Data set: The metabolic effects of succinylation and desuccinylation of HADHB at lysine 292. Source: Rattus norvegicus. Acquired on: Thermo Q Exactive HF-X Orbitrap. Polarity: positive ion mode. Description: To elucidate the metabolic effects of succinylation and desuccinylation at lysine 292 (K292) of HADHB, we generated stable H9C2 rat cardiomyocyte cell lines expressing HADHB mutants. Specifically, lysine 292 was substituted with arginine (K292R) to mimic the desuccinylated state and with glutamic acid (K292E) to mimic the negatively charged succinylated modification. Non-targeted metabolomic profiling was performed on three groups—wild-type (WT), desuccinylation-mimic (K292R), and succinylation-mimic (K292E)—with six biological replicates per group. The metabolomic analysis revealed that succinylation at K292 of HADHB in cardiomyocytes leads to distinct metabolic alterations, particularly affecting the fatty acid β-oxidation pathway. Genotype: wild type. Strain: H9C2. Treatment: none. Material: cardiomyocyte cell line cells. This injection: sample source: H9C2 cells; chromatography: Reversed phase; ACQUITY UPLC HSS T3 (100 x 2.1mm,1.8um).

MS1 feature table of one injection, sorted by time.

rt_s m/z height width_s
337 256.1804 2.6e6 4
337 252.1489 2.3e6 3
337 91.5053 2.2e6 20
337 759.8365 2.2e6 8
337 184.1118 2.2e6 5
337 429.1884 1.8e6 10
337 169.1590 1.5e6 4
337 271.2261 1.4e6 11
337 151.1478 1.2e6 14
337 153.0910 1.1e6 34
337 104.1115 1.1e6 15
337 151.0964 1.1e6 38
337 89.0796 1.1e6 23
337 189.1640 9.1e5 8
337 187.0647 8.9e5 11
337 140.0048 7.9e5 11
338 211.1222 5.7e6 5
338 731.6014 2.2e6 10
338 418.2626 1.6e6 17
338 88.0479 1.1e6 7
338 357.0467 1.1e6 8
338 102.0300 1.0e6 23
338 295.2251 9.9e5 4
338 340.2822 8.5e6 12
338 256.2639 7.5e6 10
338 111.5228 5.4e6 85
338 79.5762 4.2e6 9
338 786.4419 3.9e6 10
338 296.2555 2.3e6 7
338 782.5597 1.9e6 5
338 378.3224 1.4e6 10
338 198.0169 1.4e6 68
338 79.8247 1.3e6 10
338 207.1742 1.3e6 53
338 231.1223 1.1e6 6
338 136.0757 1.1e6 29
338 310.1129 1.1e6 32
338 412.3258 1.0e6 14
338 183.0099 9.7e5 26
338 171.1377 9.0e5 17
338 179.1063 8.3e5 15
339 79.5732 5.5e6 10
339 223.1696 3.0e6 13
339 120.0256 2.7e6 28
339 141.9835 2.3e6 61
339 121.0235 1.4e6 17
339 90.5828 1.3e6 10
339 171.0764 9.5e5 5
339 215.9826 8.6e5 80
339 171.1018 8.3e5 10
340 80.0500 1.1e7 16
340 334.2944 5.9e6 8
340 221.1540 3.0e6 30
340 181.0142 2.7e6 31
340 217.1432 2.7e6 4
340 360.2199 2.0e6 8
340 179.1432 2.0e6 19
340 610.1784 1.6e6 9
340 136.1121 1.5e6 23
340 147.0804 1.2e6 5
340 527.3197 1.0e6 5
341 384.3090 9.8e6 9
341 122.5472 9.6e6 106
341 199.1689 3.9e6 11
341 175.1116 1.6e6 6
341 94.5462 1.4e6 29
341 181.1586 1.4e6 18
341 785.5765 1.3e6 4
341 155.1431 1.2e6 15
341 522.2287 8.6e5 3
341 762.5877 2.5e6 17
341 205.1591 2.4e6 6
341 90.5796 1.7e6 11
341 120.9663 1.5e6 35
341 104.0306 1.3e6 15
341 812.6096 1.1e6 6
341 198.0974 7.9e5 4
342 428.3357 3.5e6 9
342 234.1485 2.2e6 3
342 133.5300 1.7e6 7
342 636.2940 1.7e6 11
342 113.0964 1.4e6 14
342 313.2004 1.3e6 5
342 464.2822 1.2e6 14
342 112.8959 1.2e6 36
342 96.0448 9.0e5 11
342 212.2374 8.7e5 6
342 129.0909 8.6e5 13
343 240.2323 5.6e6 4
343 322.0780 5.3e6 4
343 299.0613 4.5e6 4
343 158.9862 2.7e6 104
343 233.1169 1.1e6 6
343 284.9726 1.1e6 16
343 227.1642 1.1e6 15
343 704.5147 1.0e6 8
343 115.0949 9.3e5 6
343 348.0700 7.9e5 10
344 450.3785 9.6e6 11
344 293.1378 3.9e6 7
